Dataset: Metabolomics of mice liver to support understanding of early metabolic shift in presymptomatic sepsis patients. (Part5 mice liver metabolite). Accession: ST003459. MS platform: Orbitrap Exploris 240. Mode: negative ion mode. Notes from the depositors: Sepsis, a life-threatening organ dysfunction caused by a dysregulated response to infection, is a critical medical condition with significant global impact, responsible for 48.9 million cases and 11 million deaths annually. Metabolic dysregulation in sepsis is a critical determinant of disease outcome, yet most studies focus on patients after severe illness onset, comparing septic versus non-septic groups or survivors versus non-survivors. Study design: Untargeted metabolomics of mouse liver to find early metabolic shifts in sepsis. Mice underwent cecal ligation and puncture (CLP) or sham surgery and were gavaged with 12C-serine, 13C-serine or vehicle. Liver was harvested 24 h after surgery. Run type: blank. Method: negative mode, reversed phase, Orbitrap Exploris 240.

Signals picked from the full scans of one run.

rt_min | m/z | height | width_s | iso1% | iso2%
7.94 | 221.940 | 3.0e4 | 7 | - | -
7.94 | 256.867 | 2.8e4 | 13 | - | -
7.94 | 157.863 | 2.5e4 | 4 | - | -
7.94 | 129.940 | 2.5e4 | 7 | - | -
7.95 | 222.951 | 7.4e4 | 7 | - | -
7.95 | 556.817 | 4.4e4 | 16 | - | -
7.95 | 121.923 | 3.1e4 | 13 | - | -
7.95 | 256.921 | 3.0e4 | 32 | - | -
7.95 | 330.899 | 3.0e4 | 5 | - | -
7.95 | 328.891 | 2.7e4 | 9 | - | -
7.95 | 148.939 | 2.6e4 | 5 | - | -
7.96 | 223.134 | 6.6e4 | 3 | - | -
7.96 | 362.941 | 5.8e4 | 63 | - | -
7.96 | 474.781 | 5.0e4 | 40 | - | -
7.96 | 260.917 | 4.8e4 | 58 | - | -
7.96 | 574.073 | 4.4e4 | 3 | - | -
7.96 | 203.074 | 3.9e4 | 6 | - | -
7.96 | 398.887 | 3.8e4 | 67 | - | -
7.96 | 414.851 | 3.7e4 | 6 | - | -
7.96 | 507.876 | 3.6e4 | 17 | - | -
7.96 | 306.859 | 2.9e4 | 16 | - | -
7.96 | 290.890 | 2.6e4 | 3 | - | -
7.97 | 539.031 | 9.9e4 | 3 | - | -
7.97 | 496.057 | 8.5e4 | 3 | - | -
7.97 | 422.104 | 7.5e4 | 3 | - | -
7.97 | 416.046 | 4.6e4 | 3 | - | -
7.97 | 114.949 | 3.2e4 | 7 | - | -
7.97 | 84.991 | 3.1e4 | 9 | - | -
7.97 | 394.818 | 3.0e4 | 14 | - | -
7.98 | 180.067 | 6.4e4 | 3 | - | -
7.98 | 342.854 | 3.6e4 | 73 | - | -
7.98 | 263.866 | 3.5e4 | 33 | - | -
7.98 | 130.984 | 3.1e4 | 40 | - | -
7.99 | 155.897 | 4.1e4 | 41 | - | -
7.99 | 340.203 | 3.5e4 | 6 | - | -
7.99 | 312.172 | 3.3e4 | 26 | - | -
7.99 | 407.879 | 3.1e4 | 9 | - | -
7.99 | 215.862 | 2.8e4 | 11 | - | -
8.01 | 435.206 | 9.1e4 | 3 | - | -
8.01 | 102.934 | 7.5e4 | 34 | - | -
